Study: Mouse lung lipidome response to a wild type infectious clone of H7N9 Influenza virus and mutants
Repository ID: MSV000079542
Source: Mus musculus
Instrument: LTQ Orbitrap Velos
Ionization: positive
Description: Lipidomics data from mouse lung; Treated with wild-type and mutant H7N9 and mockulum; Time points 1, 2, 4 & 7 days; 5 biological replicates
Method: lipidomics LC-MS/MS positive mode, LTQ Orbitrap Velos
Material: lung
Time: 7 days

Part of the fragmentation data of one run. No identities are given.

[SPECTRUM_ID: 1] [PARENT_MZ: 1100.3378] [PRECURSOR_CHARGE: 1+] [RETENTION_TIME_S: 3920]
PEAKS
#1 237.0794 100
#2 238.0797 25
#3 223.0636 12
#4 163.0609 4
#5 149.0452 4
#6 225.0437 4
#7 311.0956 4

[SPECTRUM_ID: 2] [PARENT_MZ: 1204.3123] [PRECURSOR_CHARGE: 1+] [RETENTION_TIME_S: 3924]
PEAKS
#1 341.0826 100
#2 371.2477 89
#3 445.0482 60
#4 325.0391 59
#5 430.2464 51
#6 1141.9921 50
#7 1146.1442 49
#8 629.4694 46
#9 446.2538 40
#10 355.1337 39
#11 1187.0994 38
#12 372.1689 35
#13 415.0375 34
#14 251.0937 33
#15 1017.2452 29
#16 889.7123 28
#17 281.1287 27
#18 1093.3882 27
#19 838.8105 26
#20 935.7863 21
#21 282.1866 21
#22 429.1515 20

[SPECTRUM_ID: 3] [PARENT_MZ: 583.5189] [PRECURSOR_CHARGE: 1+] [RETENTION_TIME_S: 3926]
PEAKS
#1 285.1956 100
#2 327.2578 55
#3 565.4498 50
#4 267.1845 47
#5 523.5271 34
#6 566.4991 25
#7 538.5345 13
#8 527.4905 10
#9 326.4054 8
#10 520.3672 7
#11 269.1621 7
#12 575.1130 6
#13 211.1581 6
#14 497.3675 6
#15 255.2546 5
#16 197.1342 5
#17 547.5724 5
#18 525.5781 5
#19 380.3867 5
#20 201.2430 4
#21 541.6571 4
#22 282.2406 4

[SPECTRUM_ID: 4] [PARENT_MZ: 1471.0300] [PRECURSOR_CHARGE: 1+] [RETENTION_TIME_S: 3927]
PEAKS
#1 898.5488 100
#2 895.5540 69
#3 877.6156 53
#4 872.4519 53
#5 869.5837 42
#6 897.4700 35
#7 870.5619 31
#8 878.7493 29
#9 896.6134 28
#10 602.6149 28
#11 600.5533 27
#12 854.6475 26
#13 873.7023 24
#14 871.6334 24
#15 848.5013 23
#16 624.6282 22
#17 1132.5535 20
#18 784.6851 20
#19 847.5588 19
#20 874.6698 18
#21 851.6333 16
#22 621.6652 15

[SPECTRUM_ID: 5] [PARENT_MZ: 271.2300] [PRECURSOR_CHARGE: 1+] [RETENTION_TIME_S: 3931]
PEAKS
#1 215.1543 100
#2 214.1624 93
#3 190.1404 45
#4 229.2800 42
#5 177.1226 42
#6 201.0990 38
#7 200.1339 37
#8 191.1242 33
#9 94.1004 30
#10 178.1620 27
#11 179.1521 27
#12 175.1223 26
#13 189.2274 25
#14 173.1002 23
#15 228.2119 22
#16 188.1019 22
#17 176.0958 21
#18 174.0860 20
#19 160.1422 20
#20 120.0740 19
#21 172.1361 18
#22 161.1813 15

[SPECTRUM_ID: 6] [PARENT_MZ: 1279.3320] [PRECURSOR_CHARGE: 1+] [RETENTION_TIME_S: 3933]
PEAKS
#1 445.1935 100
#2 355.0824 63
#3 341.1328 56
#4 371.0878 51
#5 325.0380 47
#6 430.0667 36
#7 428.9761 35
#8 281.0956 33
#9 446.1727 33
#10 356.0452 21
#11 267.0148 21
#12 342.1746 19
#13 503.1118 19
#14 520.2286 19
#15 1261.2614 18
#16 372.1652 17
#17 281.9967 13
#18 742.3357 10
#19 1205.2156 9
#20 327.2230 8
#21 269.1303 7
#22 510.8703 7

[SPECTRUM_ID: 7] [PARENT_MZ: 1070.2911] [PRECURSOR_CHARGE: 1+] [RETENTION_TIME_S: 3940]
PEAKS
#1 237.0578 100
#2 355.0768 20
#3 311.0914 18
#4 429.0799 16
#5 371.0588 11
#6 281.0192 9
#7 607.2592 8
#8 445.1324 8
#9 385.1342 8
#10 459.1251 8
#11 755.2896 7
#12 341.0687 7
#13 503.1794 7
#14 533.2562 6
#15 681.3086 6
#16 1038.3733 5
#17 266.9599 4
#18 519.1631 4
#19 250.9695 4

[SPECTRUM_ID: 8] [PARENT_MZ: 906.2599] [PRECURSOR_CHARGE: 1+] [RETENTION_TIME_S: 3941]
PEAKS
#1 355.0703 100
#2 359.0290 83
#3 221.0845 60
#4 341.0183 55
#5 149.0450 46
#6 299.0621 46
#7 225.0431 41
#8 281.0515 38
#9 285.0099 31
#10 429.0892 30
#11 239.0950 29
#12 415.0371 17
#13 400.9850 14
#14 167.0555 10
#15 418.9955 8
#16 344.9765 8
#17 266.9995 6
#18 475.0045 5
#19 295.1033 4
#20 207.0324 4
#21 147.0656 3
#22 326.9660 3

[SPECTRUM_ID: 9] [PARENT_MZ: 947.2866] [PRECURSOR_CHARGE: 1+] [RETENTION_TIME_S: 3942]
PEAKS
#1 929.5089 100
#2 883.9192 45
#3 914.7650 31
#4 785.7124 26
#5 547.3466 24
#6 919.1234 22
#7 889.8251 22
#8 757.8983 21
#9 337.2008 19
#10 378.2834 19
#11 820.7456 17
#12 665.6909 17
#13 811.8556 17
#14 517.5059 17
#15 575.6376 16
#16 837.7148 14
#17 692.5649 14
#18 646.7581 14
#19 647.7164 13
#20 845.6859 13
#21 335.1209 12
#22 325.2646 11

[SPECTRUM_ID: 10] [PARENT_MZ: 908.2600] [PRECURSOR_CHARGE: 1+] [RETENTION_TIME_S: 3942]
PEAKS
#1 355.0702 100
#2 221.0844 90
#3 149.0450 88
#4 359.0290 87
#5 225.0432 59
#6 341.0181 56
#7 299.0621 56
#8 357.0677 53
#9 361.0263 51
#10 356.0706 48
#11 281.0514 47
#12 285.0098 41
#13 360.0294 38
#14 239.0950 36
#15 343.0166 30
#16 429.0890 24
#17 342.0185 23
#18 222.0849 21
#19 300.0626 20
#20 167.0554 19
#21 431.0877 19
#22 301.0592 17

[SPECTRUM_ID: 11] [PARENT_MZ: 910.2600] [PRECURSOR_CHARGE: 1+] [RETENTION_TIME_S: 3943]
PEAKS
#1 357.0678 100
#2 361.0263 92
#3 149.0449 89
#4 221.0843 88
#5 355.0700 71
#6 225.0430 59
#7 356.0709 58
#8 359.0305 58
#9 343.0161 52
#10 360.0292 47
#11 299.0619 46
#12 341.0180 40
#13 301.0594 40
#14 223.0807 38
#15 358.0682 37
#16 281.0514 37
#17 239.0951 36
#18 285.0100 35
#19 222.0849 32
#20 431.0869 32
#21 283.0489 31
#22 287.0067 30

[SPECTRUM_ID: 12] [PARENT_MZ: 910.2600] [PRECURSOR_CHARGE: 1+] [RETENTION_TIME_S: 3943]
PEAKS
#1 431.0618 100
#2 430.0912 49
#3 357.0427 47
#4 432.0626 45
#5 429.0865 39
#6 433.0833 36
#7 356.0548 28
#8 355.0313 26
#9 342.9908 22
#10 358.0296 16
#11 340.9892 15
#12 342.0138 11
#13 893.1531 11
#14 359.0404 11
#15 282.9898 9
#16 280.9959 9
#17 343.9966 8
#18 505.0977 8
#19 282.0195 7
#20 268.9549 5
#21 266.9836 5
#22 345.0584 5

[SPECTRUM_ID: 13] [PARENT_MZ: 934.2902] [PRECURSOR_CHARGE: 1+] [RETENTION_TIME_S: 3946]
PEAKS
#1 429.1660 100
#2 916.6174 63
#3 871.8674 58
#4 355.1647 46
#5 633.4268 33
#6 874.8512 31
#7 889.1748 28
#8 652.3834 20
#9 636.6281 17
#10 872.5969 16
#11 749.8063 16
#12 813.6940 15
#13 674.6979 14
#14 906.5054 13
#15 898.9017 11
#16 504.7788 11
#17 632.4042 11
#18 917.2274 11
#19 775.7531 11
#20 598.7024 11
#21 879.8872 11
#22 658.6014 11

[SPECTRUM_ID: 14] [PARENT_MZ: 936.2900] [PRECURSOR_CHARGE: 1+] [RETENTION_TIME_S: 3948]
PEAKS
#1 918.6317 100
#2 729.6118 32
#3 919.9280 29
#4 340.9775 26
#5 429.1094 23
#6 494.5120 22
#7 457.1119 21
#8 900.9155 20
#9 633.6842 18
#10 882.7118 18
#11 876.9608 16
#12 917.7247 14
#13 635.5734 13
#14 305.9326 11
#15 251.0959 11
#16 757.7126 10
#17 567.2021 10
#18 683.1705 10
#19 835.9272 10
#20 893.7373 10
#21 820.7249 9
#22 891.2379 9

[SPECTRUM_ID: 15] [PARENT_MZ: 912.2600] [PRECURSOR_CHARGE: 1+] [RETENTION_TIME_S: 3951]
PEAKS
#1 431.1318 100
#2 433.1115 90
#3 432.1180 75
#4 357.1111 56
#5 912.2609 54
#6 358.0990 39
#7 430.1186 34
#8 434.1044 34
#9 359.0836 33
#10 343.0312 25
#11 356.1047 23
#12 429.1497 21
#13 355.0914 20
#14 344.0404 19
#15 895.1987 17
#16 435.1103 16
#17 345.0195 15
#18 283.0940 14
#19 342.0377 11
#20 360.0948 11
#21 341.0545 10
#22 269.0082 8

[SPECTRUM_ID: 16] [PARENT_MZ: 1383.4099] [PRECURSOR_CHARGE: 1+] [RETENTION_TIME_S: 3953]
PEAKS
#1 782.5397 100
#2 847.4735 58
#3 1323.5299 54
#4 1224.4846 43
#5 1347.6591 37
#6 1252.9976 34
#7 1171.4752 28
#8 800.8384 27
#9 1352.8384 25
#10 1351.4996 24
#11 466.2765 24
#12 697.3394 20
#13 1365.7522 14

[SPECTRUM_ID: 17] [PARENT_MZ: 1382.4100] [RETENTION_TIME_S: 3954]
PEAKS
#1 1382.4037 100
#2 1350.5447 31
#3 1128.5072 17
#4 1054.3284 15
#5 919.4515 14
#6 756.1362 10
#7 832.6974 8
#8 1322.4460 7
#9 1323.9443 7
#10 951.2936 7
#11 830.2743 7
#12 1126.4641 7
#13 623.2351 6
#14 295.1134 6
#15 1256.5245 6
#16 1094.1564 6
#17 844.4700 6
#18 1366.3467 5
#19 897.7686 5
#20 622.2842 5
#21 1336.2335 5
#22 1026.2130 4

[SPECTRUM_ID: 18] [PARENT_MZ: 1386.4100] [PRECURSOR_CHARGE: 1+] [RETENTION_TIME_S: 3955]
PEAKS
#1 1128.9349 100
#2 1057.4769 95
#3 1368.2715 90
#4 904.7107 86
#5 1144.5282 77
#6 1236.0769 72
#7 847.3647 71
#8 1284.5311 67
#9 1102.4716 61
#10 1369.4229 38

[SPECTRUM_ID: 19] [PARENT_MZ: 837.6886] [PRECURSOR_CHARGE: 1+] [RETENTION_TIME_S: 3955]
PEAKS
#1 654.6172 100
#2 146.9822 47
#3 655.6212 37
#4 184.0737 13
#5 614.6247 8
#6 778.6105 8
#7 656.6260 4
#8 392.3902 4

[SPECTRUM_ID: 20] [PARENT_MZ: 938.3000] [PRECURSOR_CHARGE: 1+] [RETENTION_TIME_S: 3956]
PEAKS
#1 305.9806 100
#2 306.9816 25
#3 104.1073 15
#4 761.6046 11
#5 206.0553 5
#6 640.3828 4
#7 652.5858 4
#8 760.5997 3

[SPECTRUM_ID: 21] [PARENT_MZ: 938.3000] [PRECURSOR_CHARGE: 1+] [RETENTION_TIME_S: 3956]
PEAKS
#1 305.9390 100
#2 920.6819 66
#3 919.7410 65
#4 639.3850 46
#5 877.7375 33
#6 878.6750 22
#7 835.7167 22
#8 306.8790 19
#9 819.8113 18
#10 640.5172 17
#11 901.7269 14
#12 902.7043 14
#13 820.8616 11
#14 879.6952 9
#15 836.8250 8
#16 655.7663 5
#17 682.4611 5
#18 842.5554 5
#19 678.5917 4
#20 921.5551 4
#21 799.6072 4
#22 637.5405 4

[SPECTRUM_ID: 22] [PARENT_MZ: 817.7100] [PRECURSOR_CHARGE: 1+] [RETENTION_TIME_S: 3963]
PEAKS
#1 184.0338 100
#2 184.9821 22
#3 799.7756 20
#4 185.9673 5
#5 798.8025 5

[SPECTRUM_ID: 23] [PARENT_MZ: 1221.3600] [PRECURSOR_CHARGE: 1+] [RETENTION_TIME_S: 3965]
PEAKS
#1 355.1525 100
#2 281.0987 59
#3 372.1566 49
#4 1169.6903 37
#5 430.2277 37
#6 266.9580 35
#7 356.2634 34
#8 841.7933 32
#9 1009.1958 30
#10 824.8638 30
#11 905.5098 30
#12 830.3987 30
#13 595.4512 27
#14 447.3829 26
#15 281.9903 25
#16 1119.6989 25
#17 342.0970 24
#18 1205.0428 21
#19 730.2839 21
#20 371.1232 19
#21 566.5720 19
#22 357.0387 19

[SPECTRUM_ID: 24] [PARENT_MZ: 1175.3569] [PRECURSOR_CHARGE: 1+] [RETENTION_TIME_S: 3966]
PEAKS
#1 237.0793 100
#2 238.0798 21
#3 239.0761 12
#4 223.0637 8
#5 163.0604 6
#6 311.0981 6
#7 149.0451 3
#8 225.0428 3

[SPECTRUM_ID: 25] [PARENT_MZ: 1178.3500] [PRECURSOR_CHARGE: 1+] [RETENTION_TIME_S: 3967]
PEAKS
#1 237.0793 100
#2 239.0761 37
#3 238.0799 37
#4 223.0642 8
#5 240.0778 6
#6 163.0605 6
#7 311.0997 5
#8 313.0946 3

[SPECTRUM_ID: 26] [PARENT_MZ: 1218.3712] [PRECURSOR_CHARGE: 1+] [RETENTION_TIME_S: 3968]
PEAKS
#1 1200.3844 100
#2 1201.0579 98
#3 355.0461 64
#4 428.9902 62
#5 1176.0748 45
#6 605.4413 39
#7 1191.0552 33
#8 415.1136 32
#9 958.0909 30
#10 371.2332 29
#11 409.3526 29
#12 593.1368 28
#13 519.3693 27
#14 1135.7982 27
#15 1159.2057 26
#16 517.4202 25
#17 341.1855 23
#18 587.5479 22
#19 989.6985 22
#20 771.6418 21
#21 1175.1995 20
#22 1130.1580 18

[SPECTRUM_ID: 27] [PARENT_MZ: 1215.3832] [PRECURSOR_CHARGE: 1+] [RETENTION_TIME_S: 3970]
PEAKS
#1 1198.2078 100
#2 992.7476 43
#3 581.3506 43
#4 1215.3778 36
#5 951.7473 35
#6 1172.1833 31
#7 906.8933 30
#8 1158.2458 29
#9 978.3776 27
#10 1170.2395 26
#11 770.6882 25
#12 1156.0676 25
#13 974.1338 25
#14 1013.9012 23
#15 847.2909 21
#16 849.1316 21
#17 644.7656 20
#18 880.3817 19
#19 398.2577 19
#20 427.4316 18
#21 626.0691 17
#22 1171.3190 16

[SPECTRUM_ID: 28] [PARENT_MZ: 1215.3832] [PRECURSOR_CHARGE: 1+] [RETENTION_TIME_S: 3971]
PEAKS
#1 1197.1195 100
#2 1179.2477 79
#3 808.2393 72
#4 1157.0236 49
#5 1198.5399 38
#6 884.9125 38
#7 755.9171 37
#8 1014.5945 35
#9 1097.7998 35
#10 1025.7429 34
#11 1156.0105 32
#12 589.4625 32
#13 1040.1571 29
#14 1099.0015 29
#15 998.2125 28
#16 835.6719 28
#17 1045.9926 27
#18 1086.8440 27
#19 901.0369 27
#20 898.7319 26
#21 840.9847 26
#22 782.6417 25

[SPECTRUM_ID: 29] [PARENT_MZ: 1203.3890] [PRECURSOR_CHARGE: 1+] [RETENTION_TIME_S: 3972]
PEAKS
#1 1126.4237 100
#2 1144.0426 29
#3 576.4930 18
#4 1168.0284 17
#5 1185.9196 14
#6 280.9594 13
#7 1124.4191 12
#8 887.7412 11
#9 1171.3254 11
#10 807.8236 10
#11 1125.6201 10
#12 341.0539 10
#13 837.7605 10
#14 598.2770 9
#15 838.7837 9
#16 934.0468 9
#17 1185.2297 9
#18 429.1622 9
#19 939.0232 9
#20 1021.1194 8
#21 1127.0498 8
#22 925.0690 8

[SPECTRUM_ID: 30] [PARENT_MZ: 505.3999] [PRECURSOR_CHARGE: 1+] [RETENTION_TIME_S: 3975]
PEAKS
#1 487.4728 100
#2 283.0233 76
#3 417.0740 50
#4 460.3619 44
#5 280.9747 41
#6 281.9959 34
#7 488.3473 20
#8 489.0882 19
#9 445.4352 18
#10 447.3839 14
#11 463.3969 11
#12 342.9784 11
#13 496.8273 10
#14 416.0479 10
#15 459.4318 9
#16 461.5629 9
#17 446.4782 9
#18 221.1431 8
#19 431.4979 8
#20 284.0142 7
#21 442.3385 7
#22 469.4447 7

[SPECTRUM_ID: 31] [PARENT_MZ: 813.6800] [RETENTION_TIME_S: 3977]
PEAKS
#1 183.9942 100
#2 795.7157 25
#3 628.5757 17
#4 753.6146 5
#5 754.5608 3

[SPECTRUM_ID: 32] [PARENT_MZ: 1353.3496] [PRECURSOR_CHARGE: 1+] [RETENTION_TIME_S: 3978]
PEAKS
#1 777.6769 100
#2 1209.5513 76
#3 1101.3518 74
#4 1337.3721 62
#5 1109.1497 59
#6 443.6947 54
#7 1325.5365 52
#8 1118.2898 40
#9 754.6520 29
#10 731.7393 24
#11 1223.9471 24
#12 1295.1539 21
#13 1192.9521 12

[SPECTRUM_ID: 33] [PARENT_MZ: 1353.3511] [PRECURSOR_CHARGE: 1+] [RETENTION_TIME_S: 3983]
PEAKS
#1 355.1273 100
#2 429.1615 92
#3 445.0906 57
#4 371.1324 54
#5 446.1653 41
#6 430.0954 41
#7 356.1083 36
#8 340.9933 34
#9 1335.5005 34
#10 324.9724 26
#11 281.0362 25
#12 342.0275 24
#13 520.2458 21
#14 890.4215 14
#15 519.0873 13
#16 372.1029 11
#17 1082.9607 11
#18 326.0222 10
#19 326.9982 10
#20 447.2283 9
#21 992.1301 7
#22 964.3174 7

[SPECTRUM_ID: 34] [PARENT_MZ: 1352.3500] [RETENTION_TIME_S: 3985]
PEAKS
#1 341.0316 100
#2 429.1492 95
#3 355.0288 80
#4 445.1882 75
#5 371.0396 60
#6 281.0525 29
#7 324.9812 26
#8 326.9963 21
#9 503.1899 18
#10 519.2148 17
#11 414.9715 10
#12 1127.1597 8
#13 889.1548 7
#14 963.3243 7
#15 651.3914 7
#16 444.4985 6
#17 1094.0322 6
#18 962.2629 5
#19 1334.5518 5
#20 341.6848 5
#21 496.7373 4
#22 906.6808 4

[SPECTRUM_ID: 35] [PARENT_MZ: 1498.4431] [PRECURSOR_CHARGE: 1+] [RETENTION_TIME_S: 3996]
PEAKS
#1 899.4906 100
#2 897.4957 52
#3 878.9718 51
#4 875.6307 43
#5 879.6034 41
#6 873.6548 31
#7 895.5212 25
#8 877.6622 25
#9 898.5614 19
#10 599.4760 18
#11 903.7875 18
#12 777.6391 15
#13 601.6331 14
#14 625.6021 12
#15 603.4839 12
#16 880.6074 11
#17 1424.3734 10
#18 1218.0748 10
#19 881.6726 9
#20 1215.6895 7
#21 846.6021 7
#22 744.6085 6

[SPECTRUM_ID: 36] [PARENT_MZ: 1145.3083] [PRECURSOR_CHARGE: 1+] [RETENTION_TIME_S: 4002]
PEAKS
#1 237.0792 100
#2 238.0794 21
#3 239.0763 13
#4 223.0633 7
#5 311.0981 4

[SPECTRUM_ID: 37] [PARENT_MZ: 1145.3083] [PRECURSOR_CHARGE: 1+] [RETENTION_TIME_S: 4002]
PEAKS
#1 237.0352 100
#2 238.0284 41
#3 311.1149 28
#4 429.1279 23
#5 371.1505 23
#6 355.1466 20
#7 267.0915 16
#8 461.1853 15
#9 239.0543 14
#10 312.1558 14
#11 431.2252 13
#12 831.2522 13
#13 459.2132 12
#14 445.2285 11
#15 503.2318 11
#16 357.2379 10
#17 356.1269 10
#18 385.1776 10
#19 757.3215 9
#20 1114.4430 9
#21 608.2742 9
#22 607.3351 9

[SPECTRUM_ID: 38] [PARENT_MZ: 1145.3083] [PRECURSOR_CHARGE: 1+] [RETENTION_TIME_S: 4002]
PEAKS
#1 237.0717 100
#2 311.0886 38
#3 430.1678 27
#4 429.1495 27
#5 355.2184 22
#6 312.1426 22
#7 238.0884 21
#8 371.1508 18
#9 504.2117 16
#10 385.2410 16
#11 341.1068 13
#12 608.3422 12
#13 356.2061 12
#14 830.3584 11
#15 607.1488 11
#16 281.1586 11
#17 682.3387 10
#18 325.0870 10
#19 503.1743 10
#20 459.2228 9
#21 372.1209 9
#22 1113.3047 9

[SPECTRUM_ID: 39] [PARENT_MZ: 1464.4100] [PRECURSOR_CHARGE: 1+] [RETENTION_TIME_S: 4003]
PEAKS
#1 1298.1758 100
#2 1157.7708 83
#3 1184.4144 38
#4 678.0331 34
#5 1140.5968 32
#6 987.6449 31
#7 1122.2987 31
#8 1183.4114 29
#9 321.0286 29
#10 1361.3234 28
#11 237.7695 26
#12 810.5813 26
#13 421.7684 26
#14 477.6600 25
#15 905.1609 25
#16 157.8268 22

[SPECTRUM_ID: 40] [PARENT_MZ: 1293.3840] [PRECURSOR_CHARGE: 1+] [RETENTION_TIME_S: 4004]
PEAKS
#1 445.1699 100
#2 446.0453 70
#3 355.0406 64
#4 430.2841 57
#5 356.1993 48
#6 1276.2017 42
#7 431.2370 40
#8 596.3651 34
#9 719.4714 32
#10 1261.7294 28
#11 282.0462 27
#12 372.0937 27
#13 357.0683 25
#14 1258.5432 24
#15 1234.0702 20
#16 447.2604 20
#17 1252.3759 20
#18 1232.4847 18
#19 324.9772 18
#20 1042.9700 18
#21 281.0150 17
#22 341.1209 16

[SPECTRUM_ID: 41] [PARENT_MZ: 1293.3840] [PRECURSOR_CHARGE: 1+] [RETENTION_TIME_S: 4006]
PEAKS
#1 371.1741 100
#2 446.2007 72
#3 429.1701 72
#4 356.1321 67
#5 445.2159 56
#6 430.1580 53
#7 341.1512 43
#8 741.6835 37
#9 1236.4044 32
#10 372.2062 32
#11 1276.2833 31
#12 1102.9381 29
#13 1071.0680 28
#14 743.0309 25
#15 457.8315 23
#16 281.9731 23
#17 1196.9856 22
#18 670.4502 22
#19 738.6118 20
#20 573.7484 20
#21 831.9188 18
#22 963.1188 18

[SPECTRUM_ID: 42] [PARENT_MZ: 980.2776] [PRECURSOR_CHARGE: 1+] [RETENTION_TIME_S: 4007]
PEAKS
#1 299.0620 100
#2 355.0702 95
#3 359.0287 94
#4 149.0450 82
#5 221.0844 80
#6 281.0514 75
#7 341.0179 68
#8 225.0429 53
#9 415.0368 51
#10 239.0951 42
#11 285.0097 34
#12 429.0885 24
#13 344.9766 22
#14 167.0554 18
#15 400.9854 14
#16 147.0658 7
#17 266.9996 7
#18 295.1033 6
#19 418.9959 5
#20 326.9646 5
#21 475.0025 4
#22 207.0317 4

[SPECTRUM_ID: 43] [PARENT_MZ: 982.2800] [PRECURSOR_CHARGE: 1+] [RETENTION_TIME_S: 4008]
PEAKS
#1 149.0448 100
#2 299.0619 94
#3 221.0842 90
#4 355.0699 71
#5 359.0287 69
#6 281.0511 65
#7 225.0427 62
#8 341.0181 60
#9 239.0948 40
#10 357.0672 32
#11 285.0096 32
#12 301.0596 32
#13 361.0259 31
#14 360.0292 30
#15 300.0625 30
#16 415.0359 30
#17 356.0697 28
#18 282.0522 25
#19 342.0182 25
#20 343.0166 23
#21 417.0339 21
#22 222.0854 20

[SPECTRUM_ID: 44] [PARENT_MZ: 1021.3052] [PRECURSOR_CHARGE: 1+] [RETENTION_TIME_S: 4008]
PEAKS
#1 907.9630 100
#2 757.0132 61
#3 839.8657 59
#4 838.7480 50
#5 1004.0308 50
#6 608.3946 45
#7 812.7716 42
#8 880.9568 41
#9 715.0502 37
#10 892.6222 35
#11 963.2218 35
#12 1004.8967 32
#13 712.8685 30
#14 960.3857 30
#15 939.0098 24
#16 836.1600 24
#17 738.0123 20
#18 719.6982 19
#19 759.6593 17
#20 311.3091 17
#21 429.1329 17
#22 355.2278 16

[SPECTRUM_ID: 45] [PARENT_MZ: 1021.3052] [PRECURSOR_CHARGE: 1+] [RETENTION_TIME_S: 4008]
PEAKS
#1 1004.0013 100
#2 961.9282 91
#3 842.1040 91
#4 1002.9077 88
#5 693.4666 88
#6 976.1078 82
#7 633.5532 76
#8 718.7363 54
#9 957.7423 48
#10 901.8555 48
#11 656.4788 43
#12 753.3070 41
#13 817.5442 41
#14 903.7744 39
#15 945.7168 37
#16 944.4838 36
#17 404.3232 33
#18 838.7318 32
#19 575.5192 31
#20 922.1238 28
#21 985.0677 26
#22 837.8943 25

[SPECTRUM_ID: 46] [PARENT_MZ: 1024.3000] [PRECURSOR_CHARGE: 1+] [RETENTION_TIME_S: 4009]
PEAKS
#1 445.1461 100
#2 355.1328 83
#3 429.0829 77
#4 371.0893 73
#5 1006.0397 54
#6 281.0625 51
#7 503.3977 45
#8 837.6960 41
#9 341.0032 39
#10 519.1580 36
#11 1006.9797 34
#12 937.2153 29
#13 991.2742 25
#14 966.8677 24
#15 963.9948 24
#16 297.0717 22
#17 664.3677 20
#18 325.0554 20
#19 862.7911 18
#20 319.3495 18
#21 266.9380 18
#22 616.6934 17

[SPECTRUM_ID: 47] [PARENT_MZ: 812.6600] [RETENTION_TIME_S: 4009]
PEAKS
#1 184.0733 100
#2 207.9979 15
#3 627.5340 10
#4 185.0770 9
#5 341.3048 5
#6 146.9820 5
#7 605.5499 3
#8 629.5414 3

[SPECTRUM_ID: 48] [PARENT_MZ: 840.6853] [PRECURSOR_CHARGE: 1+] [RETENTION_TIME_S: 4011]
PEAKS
#1 780.7189 100
#2 781.6986 36
#3 655.6221 31
#4 795.7035 26
#5 197.0677 23
#6 779.6924 8
#7 823.7817 5
#8 656.7418 3
#9 777.7421 3
#10 713.6562 3

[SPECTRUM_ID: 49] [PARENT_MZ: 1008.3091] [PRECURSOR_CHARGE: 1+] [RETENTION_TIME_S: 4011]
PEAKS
#1 990.1780 100
#2 429.1293 41
#3 503.1270 31
#4 341.0782 25
#5 999.5339 22
#6 947.0765 21
#7 624.5139 20
#8 962.0623 20
#9 743.7061 19
#10 947.9188 18
#11 991.0204 18
#12 972.7721 17
#13 695.8485 17
#14 911.3090 15
#15 719.7614 14
#16 372.1393 14
#17 755.2867 14
#18 922.0767 13
#19 954.7750 13
#20 963.2333 13
#21 991.6395 13
#22 282.1529 12

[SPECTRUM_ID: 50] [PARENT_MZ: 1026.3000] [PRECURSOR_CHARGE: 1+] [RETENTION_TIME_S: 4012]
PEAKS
#1 967.8323 100
#2 355.2570 91
#3 1009.0753 61
#4 1007.8864 53
#5 447.0693 40
#6 281.0317 40
#7 966.3495 34
#8 743.6125 33
#9 342.9979 31
#10 938.0039 30
#11 949.2142 30
#12 386.1940 30
#13 267.0526 30
#14 356.2256 29
#15 282.0551 28
#16 963.6425 26
#17 726.8651 24
#18 298.3181 24
#19 371.2321 23
#20 342.0123 22
#21 864.7313 22
#22 349.3401 21

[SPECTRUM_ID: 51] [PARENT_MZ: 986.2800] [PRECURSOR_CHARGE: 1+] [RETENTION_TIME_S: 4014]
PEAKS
#1 149.0449 100
#2 301.0592 74
#3 361.0263 69
#4 357.0676 66
#5 221.0843 62
#6 225.0426 57
#7 299.0623 55
#8 223.0807 55
#9 283.0486 54
#10 343.0160 48
#11 151.0418 47
#12 300.0628 45
#13 359.0325 44
#14 281.0517 43
#15 362.0258 41
#16 360.0300 38
#17 227.0389 36
#18 358.0676 36
#19 282.0516 36
#20 222.0851 35
#21 239.0957 33
#22 363.0233 31

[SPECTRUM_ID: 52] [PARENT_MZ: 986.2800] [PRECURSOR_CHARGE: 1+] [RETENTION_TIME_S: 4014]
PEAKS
#1 986.2910 100
#2 431.0831 48
#3 507.1241 42
#4 282.9928 39
#5 432.0729 38
#6 433.0703 37
#7 505.1438 33
#8 506.1293 31
#9 281.0057 25
#10 357.0666 24
#11 282.0155 22
#12 430.1373 20
#13 284.0109 19
#14 969.2289 18
#15 358.0529 17
#16 342.9686 17
#17 508.1271 15
#18 285.0027 14
#19 504.1459 13
#20 429.0934 12
#21 434.0473 12
#22 343.9686 11

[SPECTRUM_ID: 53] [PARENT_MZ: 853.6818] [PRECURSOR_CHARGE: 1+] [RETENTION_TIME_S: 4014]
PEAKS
#1 712.6587 100
#2 794.6401 47
#3 810.6549 17
#4 835.9130 6
#5 711.7749 6
#6 184.0516 6
#7 670.7128 3

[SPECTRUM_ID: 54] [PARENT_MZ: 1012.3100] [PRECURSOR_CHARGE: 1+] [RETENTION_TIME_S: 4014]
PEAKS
#1 994.0289 100
#2 804.8484 42
#3 522.4725 36
#4 285.0352 36
#5 948.1788 35
#6 995.2686 34
#7 930.9467 33
#8 726.6035 30
#9 275.2980 30
#10 952.1382 28
#11 647.4310 27
#12 549.2771 26
#13 900.2737 24
#14 395.1390 22
#15 703.5155 20
#16 733.6776 20
#17 967.4966 20
#18 507.3123 18
#19 980.5107 18
#20 837.9419 18
#21 908.4342 17
#22 473.1588 17

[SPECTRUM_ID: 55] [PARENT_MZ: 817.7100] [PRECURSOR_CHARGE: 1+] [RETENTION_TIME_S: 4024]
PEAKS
#1 184.0493 100
#2 799.7957 15
#3 185.0244 14
#4 798.8065 11
#5 186.0291 4

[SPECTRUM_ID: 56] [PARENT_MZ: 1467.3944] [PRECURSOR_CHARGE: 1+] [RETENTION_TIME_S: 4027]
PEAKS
#1 734.8029 100
#2 896.4176 64
#3 869.5416 59
#4 852.3911 53
#5 865.8021 47
#6 917.5634 38
#7 1450.6770 34
#8 748.5785 29
#9 603.5315 26
#10 841.6168 19
#11 893.5079 18
#12 1213.7957 18
#13 1409.3386 15
#14 877.7288 9

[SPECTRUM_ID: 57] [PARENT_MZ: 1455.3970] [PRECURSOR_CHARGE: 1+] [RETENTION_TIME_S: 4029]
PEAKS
#1 1455.3892 100
#2 852.5730 78
#3 878.7015 66
#4 877.6639 44
#5 851.5756 34
#6 879.5419 28
#7 604.7166 28
#8 1395.4531 24
#9 577.5859 21
#10 1250.8315 20
#11 603.6499 20
#12 853.7346 19
#13 834.5405 16
#14 1437.3254 16
#15 1351.3258 16
#16 1349.4644 15
#17 876.7295 15
#18 1367.5919 15
#19 859.4778 14
#20 1401.3348 14
#21 1423.2544 12
#22 1141.3196 12

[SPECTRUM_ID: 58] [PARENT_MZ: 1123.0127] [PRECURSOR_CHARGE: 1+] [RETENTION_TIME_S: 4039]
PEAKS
#1 1104.9644 100
#2 1106.1333 30
#3 1062.9768 24
#4 1065.0020 20
#5 1087.3442 18
#6 1088.1853 18
#7 1064.0209 16
#8 762.0835 13
#9 866.9778 12
#10 1020.8323 12
#11 839.0602 11
#12 780.6001 11
#13 877.6500 9
#14 732.7191 8
#15 1107.1533 8
#16 662.7936 8
#17 835.8932 8
#18 763.8184 8
#19 539.7158 7
#20 831.5948 7
#21 906.6899 7
#22 957.8213 7

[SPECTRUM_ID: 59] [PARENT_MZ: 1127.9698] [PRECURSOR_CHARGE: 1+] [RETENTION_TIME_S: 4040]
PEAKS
#1 1110.0907 100
#2 1111.2953 61
#3 429.0923 57
#4 355.1913 53
#5 1067.5155 35
#6 983.8098 31
#7 1068.3386 29
#8 1096.9852 28
#9 1070.0447 25
#10 837.8027 24
#11 769.0715 23
#12 1094.2844 23
#13 545.6033 22
#14 839.7748 21
#15 281.0020 21
#16 651.1459 21
#17 1038.1394 19
#18 1039.9000 19
#19 341.0517 19
#20 1092.3077 19
#21 1075.0347 19
#22 356.0691 17

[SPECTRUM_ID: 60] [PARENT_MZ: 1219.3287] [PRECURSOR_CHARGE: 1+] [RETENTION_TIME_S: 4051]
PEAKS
#1 355.0456 100
#2 755.1539 54
#3 1188.3375 43
#4 831.0374 37
#5 503.1259 37
#6 504.2373 34
#7 342.0284 32
#8 311.1813 29
#9 385.0325 26
#10 608.2975 24
#11 324.9628 22
#12 1187.4716 20
#13 1158.2310 20
#14 312.1091 19
#15 445.0946 19
#16 373.1613 19
#17 794.7279 19
#18 371.0913 19
#19 357.3269 18
#20 1190.7946 18
#21 681.3400 17
#22 327.0728 16

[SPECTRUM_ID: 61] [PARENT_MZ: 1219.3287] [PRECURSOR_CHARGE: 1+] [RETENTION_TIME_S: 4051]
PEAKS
#1 681.3102 100
#2 355.1857 85
#3 311.0987 76
#4 1187.3717 76
#5 429.3729 72
#6 446.2221 61
#7 371.1722 60
#8 385.1175 56
#9 756.2281 54
#10 1160.2214 43
#11 830.3037 42
#12 430.1726 36
#13 1164.7844 35
#14 460.2045 35
#15 312.1426 34
#16 534.0490 34
#17 1201.0653 33
#18 1175.1046 28
#19 608.3038 28
#20 533.2227 28
#21 281.2394 26
#22 268.2380 25

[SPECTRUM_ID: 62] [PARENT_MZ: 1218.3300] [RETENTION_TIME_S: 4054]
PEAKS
#1 311.1927 100
#2 429.1729 98
#3 355.1512 90
#4 1200.1995 73
#5 341.0803 71
#6 533.2550 67
#7 371.1606 60
#8 503.2548 59
#9 459.1693 56
#10 281.0442 46
#11 385.2997 46
#12 681.2896 37
#13 755.5023 36
#14 829.3457 32
#15 445.2301 30
#16 607.3613 29
#17 1186.4828 20
#18 266.9894 17
#19 1172.5017 17
#20 1158.1814 16
#21 1201.2301 16
#22 903.4507 13

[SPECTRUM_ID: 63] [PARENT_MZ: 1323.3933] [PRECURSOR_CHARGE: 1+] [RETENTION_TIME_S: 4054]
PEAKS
#1 237.0789 100
#2 1297.6750 23
#3 238.0793 21
#4 1156.9894 14
#5 223.0638 9
#6 446.4682 8
#7 665.2921 7
#8 267.1686 6
#9 96.9689 6
#10 551.6318 6
#11 271.9835 6
#12 819.7386 6
#13 1104.0040 6
#14 201.0572 6
#15 242.7557 6
#16 175.8692 6
#17 485.4707 5
#18 230.7539 5
#19 274.2964 5
#20 221.0842 5
